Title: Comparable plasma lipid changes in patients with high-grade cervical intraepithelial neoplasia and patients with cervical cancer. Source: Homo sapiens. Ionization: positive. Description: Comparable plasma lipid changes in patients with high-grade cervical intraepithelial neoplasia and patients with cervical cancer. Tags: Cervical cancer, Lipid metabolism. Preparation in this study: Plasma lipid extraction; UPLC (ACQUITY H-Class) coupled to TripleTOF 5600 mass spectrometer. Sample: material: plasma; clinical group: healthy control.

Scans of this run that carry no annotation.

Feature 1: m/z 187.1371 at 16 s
n,m/z (Th),norm. int.
1,187.1375,100
2,145.1014,61
3,88.0233,39
4,145.9212,39
5,55.0645,20
6,56.9700,20
7,59.0620,20
8,100.0353,20
9,104.9933,20
10,105.0425,20
11,111.0873,20
12,126.0256,20
13,127.0157,20
14,127.0890,20
15,127.9601,20
16,169.9842,20

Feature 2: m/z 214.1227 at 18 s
n,m/z (Th),norm. int.
1,127.0890,100
2,197.1326,100
3,197.1266,77
4,155.0843,58
5,197.1464,58
6,84.0797,38
7,141.0019,38

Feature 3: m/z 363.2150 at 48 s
n,m/z (Th),norm. int.
1,363.2122,100
2,327.1949,12
3,297.1866,6
4,59.0657,3

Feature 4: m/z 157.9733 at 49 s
n,m/z (Th),norm. int.
1,98.9753,100
2,98.9781,83
3,157.9721,9
4,54.9870,6
5,102.0890,2

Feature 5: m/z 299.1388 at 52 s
n,m/z (Th),norm. int.
1,299.1353,100
2,299.1426,80
3,57.0704,3

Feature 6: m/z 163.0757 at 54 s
n,m/z (Th),norm. int.
1,163.0741,100
2,163.0777,72
3,105.0353,45
4,105.0324,17
5,107.0752,17
6,77.0433,11
7,107.0694,11
8,51.0285,5
9,56.9009,5
10,101.0924,5
11,101.1052,5

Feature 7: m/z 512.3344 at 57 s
n,m/z (Th),norm. int.
1,512.3394,100
2,495.3852,13
3,99.9720,7
4,133.0883,7
5,327.1946,7
6,352.1946,7
7,390.9451,7
8,407.8379,7
9,409.0286,7
10,427.1325,7
11,439.3426,7
12,450.8123,7
13,450.8903,7
14,452.7192,7

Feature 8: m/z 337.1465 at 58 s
n,m/z (Th),norm. int.
1,59.0612,100
2,59.0656,53
3,59.0743,23
4,279.0977,23

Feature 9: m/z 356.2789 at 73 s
n,m/z (Th),norm. int.
1,356.2765,100
2,249.1846,8
3,85.0297,5
4,297.2008,5
5,314.1500,5

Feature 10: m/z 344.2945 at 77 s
n,m/z (Th),norm. int.
1,327.1992,100
2,327.2043,92
3,327.0740,66
4,327.0791,66
5,327.2094,66
6,327.1916,53
7,327.0076,47

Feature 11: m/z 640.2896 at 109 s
n,m/z (Th),norm. int.
1,640.2949,100
2,640.2878,71
3,580.2646,14
4,578.0987,9
5,580.2578,9
6,104.1033,5
7,524.2491,5
8,538.9045,5
9,540.5786,5
10,549.3322,5
11,566.8450,5
12,577.1886,5

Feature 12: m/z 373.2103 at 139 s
n,m/z (Th),norm. int.
1,373.2128,100
2,373.2073,96
3,59.0623,4
4,73.0511,4
5,129.0540,4
6,130.1510,4
7,175.1155,4
8,255.1637,4
9,260.1986,4
10,266.9815,4
11,288.1679,4
12,293.1541,4
13,293.2727,4
14,295.2990,4
15,310.8952,4
16,312.8464,4
17,328.2072,4
18,328.8807,4

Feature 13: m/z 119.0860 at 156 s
n,m/z (Th),norm. int.
1,119.0876,100
2,91.0567,39
3,119.0845,39
4,91.0513,17
5,91.0540,11
6,58.0728,5
7,60.0478,5
8,60.0587,5
9,60.0774,5
10,65.0404,5
11,76.0505,5
12,86.8843,5
13,87.1004,5
14,101.0142,5

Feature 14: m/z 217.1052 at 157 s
n,m/z (Th),norm. int.
1,217.1064,100
2,158.0134,61
3,158.0081,50
4,98.9784,17
5,158.0045,17
6,98.9756,11
7,155.0754,11
8,157.0327,11

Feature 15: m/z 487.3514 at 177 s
n,m/z (Th),norm. int.
1,346.3277,100
2,487.3523,93
3,487.3586,84
4,487.3461,83
5,346.3356,59
6,346.3408,45
7,346.3618,9
8,345.2715,5
9,469.3314,4
10,485.8407,4

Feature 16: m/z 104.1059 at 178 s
n,m/z (Th),norm. int.
1,104.1092,100
2,104.1064,82
3,60.0819,12
4,62.0538,6
5,58.0761,6
6,60.0885,6
7,62.0493,6
8,59.0731,3
9,60.0425,3
10,60.9381,3
11,61.0506,3
12,62.0627,3

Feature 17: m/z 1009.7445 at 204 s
n,m/z (Th),norm. int.
1,1009.7595,100
2,1009.7370,93
3,1009.7460,84
4,948.0689,16
5,277.1579,8
6,905.5402,8
7,905.8676,8
8,917.2231,8

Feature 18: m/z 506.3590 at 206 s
n,m/z (Th),norm. int.
1,506.3602,100
2,506.3665,50
3,59.0621,4
4,253.1520,4
5,369.2816,4
6,446.0308,4
7,446.1501,4
8,448.0023,4
9,461.2846,4
10,462.2197,4
11,465.1801,4
12,470.4270,4
13,488.3001,4

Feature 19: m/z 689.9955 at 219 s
n,m/z (Th),norm. int.
1,689.9860,100
2,690.0046,65
3,681.4875,10
4,681.9708,10
5,177.1122,5

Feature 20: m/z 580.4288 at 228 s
n,m/z (Th),norm. int.
1,580.4291,100
2,580.4223,73
3,571.8896,11
4,113.0571,4

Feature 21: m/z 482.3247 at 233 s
n,m/z (Th),norm. int.
1,482.3239,100
2,482.3301,78
3,341.2970,61
4,482.3177,61
5,341.3022,55
6,341.3075,55
7,341.3179,33
8,465.3872,28
9,465.3658,22
10,341.2892,11

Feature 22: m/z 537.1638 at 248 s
n,m/z (Th),norm. int.
1,537.1719,100
2,537.1588,93
3,537.1653,73
4,520.1401,23
5,281.0578,12
6,504.1152,12
7,520.1176,12
8,520.1562,12
9,281.0436,7

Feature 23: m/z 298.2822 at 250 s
n,m/z (Th),norm. int.
1,298.2828,100
2,248.2438,28
3,248.2394,22
4,266.2499,22
5,256.9586,17
6,266.2638,17
7,247.2431,11
8,266.2430,11
9,266.2684,11
10,279.9477,5
11,280.1605,5
12,280.2622,5
13,281.1594,5

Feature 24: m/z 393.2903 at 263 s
n,m/z (Th),norm. int.
1,393.2894,100
2,150.0253,33
3,149.0232,22
4,151.0255,22
5,151.0307,22
6,168.0370,17
7,281.1597,17
8,114.1325,11
9,150.0201,11
10,167.0311,11
11,167.0457,11

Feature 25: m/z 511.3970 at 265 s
n,m/z (Th),norm. int.
1,511.4022,100
2,511.3894,87
3,88.1107,4
4,429.8842,4
5,453.3261,4
6,470.2246,4
7,493.2234,4
8,493.9517,4
9,494.2909,4

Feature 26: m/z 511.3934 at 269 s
n,m/z (Th),norm. int.
1,511.3928,100
2,73.0534,6
3,103.1311,6
4,104.1048,6
5,405.9565,6
6,428.2483,6
7,448.7982,6
8,449.3521,6
9,449.9663,6
10,451.1659,6
11,451.2650,6
12,452.8511,6
13,453.3293,6

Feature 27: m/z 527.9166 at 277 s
n,m/z (Th),norm. int.
1,519.3994,100
2,519.3864,84
3,519.3800,67
4,519.4090,67
5,133.0848,33
6,518.8907,33
7,519.8824,33

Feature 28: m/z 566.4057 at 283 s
n,m/z (Th),norm. int.
1,566.4059,100
2,548.3803,64
3,548.3737,22
4,508.2957,14
5,548.3538,14
6,105.0730,7
7,549.4495,7
8,564.3936,7
9,564.4708,7
10,564.6084,7

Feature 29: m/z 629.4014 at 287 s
n,m/z (Th),norm. int.
1,629.4017,100
2,629.3946,86
3,199.0129,3
4,499.3324,3

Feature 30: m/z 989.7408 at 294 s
n,m/z (Th),norm. int.
1,989.7344,100
2,989.7522,80
3,945.8925,10
4,104.1092,5
5,300.0453,5
6,583.4254,5
7,867.7184,5
8,896.5466,5
9,927.5320,5
10,927.7858,5
11,927.8719,5
12,928.6640,5

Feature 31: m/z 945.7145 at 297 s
n,m/z (Th),norm. int.
1,945.7224,100
2,945.7137,71
3,945.7050,50
4,861.6769,8
5,668.1647,4
6,735.8961,4
7,861.6188,4

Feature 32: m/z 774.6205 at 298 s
n,m/z (Th),norm. int.
1,774.6243,100
2,713.0369,5
3,716.5726,5
4,728.8296,5
5,733.4408,5

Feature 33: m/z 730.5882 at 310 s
n,m/z (Th),norm. int.
1,730.5865,100
2,730.5941,74
3,82.0606,4
4,177.1142,4

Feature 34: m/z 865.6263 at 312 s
n,m/z (Th),norm. int.
1,865.6375,100
2,420.8857,6

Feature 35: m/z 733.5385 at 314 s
n,m/z (Th),norm. int.
1,733.5292,100
2,733.5368,100
3,733.5483,75
4,640.5032,10
5,324.9998,5
6,641.7016,5
7,648.7250,5
8,664.5100,5
9,671.7850,5
10,671.8436,5
11,671.9974,5
12,680.4883,5
13,680.8644,5

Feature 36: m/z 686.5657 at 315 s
n,m/z (Th),norm. int.
1,686.5619,100
2,686.5693,81
3,669.5500,19

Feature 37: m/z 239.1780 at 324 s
n,m/z (Th),norm. int.
1,239.1742,100
2,133.0910,84
3,89.0601,67
4,197.0940,67
5,239.1808,67
6,89.0628,51
7,133.0813,51
8,195.1174,51
9,151.0928,33
10,177.1120,33
11,197.1079,33
12,197.1297,16
13,197.1456,16
14,205.1526,16
15,209.0504,16
16,211.1578,16
17,220.9281,16
18,220.9995,16

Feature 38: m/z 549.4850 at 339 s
n,m/z (Th),norm. int.
1,549.4852,100
2,549.4786,95
3,540.8979,22
4,540.9078,22

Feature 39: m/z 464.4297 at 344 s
n,m/z (Th),norm. int.
1,464.4249,100
2,447.3957,67
3,447.4017,61
4,464.4340,61
5,447.4136,55
6,447.4226,45
7,447.1268,39
8,447.1178,28
9,74.0991,22
10,74.1040,17
11,431.0776,17

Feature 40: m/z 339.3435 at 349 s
n,m/z (Th),norm. int.
1,339.3423,100
2,339.3475,68
3,59.0631,12
4,321.2766,8
5,322.3107,8
6,57.0725,4
7,322.2448,4

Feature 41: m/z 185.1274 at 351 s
n,m/z (Th),norm. int.
1,84.0799,100
2,125.0220,100
3,126.0923,100
4,144.0379,100
5,58.0643,50

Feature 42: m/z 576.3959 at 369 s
n,m/z (Th),norm. int.
1,576.3969,100
2,59.0700,11
3,59.0592,5
4,385.3424,5
5,405.3344,5
6,419.2479,5
7,456.1566,5
8,475.1163,5
9,512.8170,5
10,514.8924,5
11,515.8996,5
12,518.3671,5
13,523.4396,5
14,532.8461,5
15,541.4746,5

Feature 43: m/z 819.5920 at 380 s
n,m/z (Th),norm. int.
1,819.5885,100
2,819.5966,68
3,785.5913,21
4,785.6031,21
5,801.5795,16
6,785.5715,10
7,184.0474,5

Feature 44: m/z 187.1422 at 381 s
n,m/z (Th),norm. int.
1,187.1391,100
2,104.9919,80
3,88.0194,61
4,145.0962,61
5,169.9729,61
6,55.0574,20
7,60.0852,20
8,101.1123,20
9,105.0035,20
10,117.0673,20
11,127.9505,20
12,127.9585,20
13,128.9610,20

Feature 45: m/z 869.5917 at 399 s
n,m/z (Th),norm. int.
1,869.5831,100
2,869.6039,99
3,124.9982,5
4,806.2988,5
5,807.4827,5

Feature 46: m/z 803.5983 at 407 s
n,m/z (Th),norm. int.
1,803.6011,100
2,785.5756,56
3,785.5676,48
4,785.6072,44
5,785.5954,32
6,795.0726,8

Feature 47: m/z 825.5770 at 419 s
n,m/z (Th),norm. int.
1,825.5691,100
2,825.5812,94
3,807.5786,18
4,807.5665,11
5,155.0820,6

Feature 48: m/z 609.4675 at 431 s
n,m/z (Th),norm. int.
1,609.4611,100
2,609.4716,69
3,184.0706,7

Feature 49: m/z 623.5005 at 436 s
n,m/z (Th),norm. int.
1,623.4936,100
2,623.5077,57
3,614.9326,7

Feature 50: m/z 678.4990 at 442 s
n,m/z (Th),norm. int.
1,678.5042,100
2,184.0729,16
3,617.0371,5

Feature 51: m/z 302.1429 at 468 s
n,m/z (Th),norm. int.
1,302.1390,100
2,302.1439,96
3,155.1070,8
4,285.1803,8
5,56.0610,4

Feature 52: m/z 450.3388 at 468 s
n,m/z (Th),norm. int.
1,450.3378,100
2,59.0654,27
3,59.0600,12
4,60.0587,7
5,60.0642,4
6,60.0817,4
7,60.9412,4
8,212.1116,4
9,217.1914,4
10,243.8777,4
11,280.9035,4
12,297.1882,4
13,307.1841,4

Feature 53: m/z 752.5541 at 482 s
n,m/z (Th),norm. int.
1,752.5506,100
2,752.5623,70
3,184.0629,5
4,294.3114,5
5,648.9230,5
6,650.6229,5
7,663.2504,5
8,668.6831,5

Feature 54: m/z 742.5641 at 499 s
n,m/z (Th),norm. int.
1,742.5753,100
2,570.5312,85
3,570.5515,85
4,742.5637,82
5,570.5380,76
6,742.5560,72
7,570.5583,57
8,570.5212,23
9,570.5819,19

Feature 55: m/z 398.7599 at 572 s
n,m/z (Th),norm. int.
1,319.1936,100
2,398.7638,94
3,398.7581,87
4,319.1986,75
5,319.1860,47
6,320.1965,11
7,378.2686,11

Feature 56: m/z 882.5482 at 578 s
n,m/z (Th),norm. int.
1,882.5468,100
2,824.6238,30
3,824.6076,22
4,785.5912,19

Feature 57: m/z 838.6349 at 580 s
n,m/z (Th),norm. int.
1,780.5958,100
2,780.6037,87
3,838.6340,87
4,838.6422,87
5,780.5643,74

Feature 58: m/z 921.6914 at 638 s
n,m/z (Th),norm. int.
1,834.5878,100
2,834.6041,83
3,834.5797,56
4,921.7025,53
5,921.6810,46
6,834.6123,41
7,921.6939,39
8,834.5715,27
9,836.6095,19
10,863.6245,16
11,834.5592,14
12,836.5972,14
13,834.6409,12

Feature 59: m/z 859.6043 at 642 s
n,m/z (Th),norm. int.
1,859.5518,100
2,859.5684,75
3,859.5932,53
4,859.6057,50
5,859.6180,45
6,859.6263,22
7,859.5269,16
8,859.6346,16
9,859.5062,13
10,859.6470,13
11,859.6968,10
12,860.0904,10
13,859.6761,6
14,860.0365,6
15,859.9702,3

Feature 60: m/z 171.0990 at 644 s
n,m/z (Th),norm. int.
1,171.1021,100
2,171.0984,66
3,153.1268,22
4,55.0555,11
5,55.0639,11
6,72.0476,11
7,72.0524,11
8,83.0919,11
9,89.0699,11
10,89.0832,11
11,90.1050,11
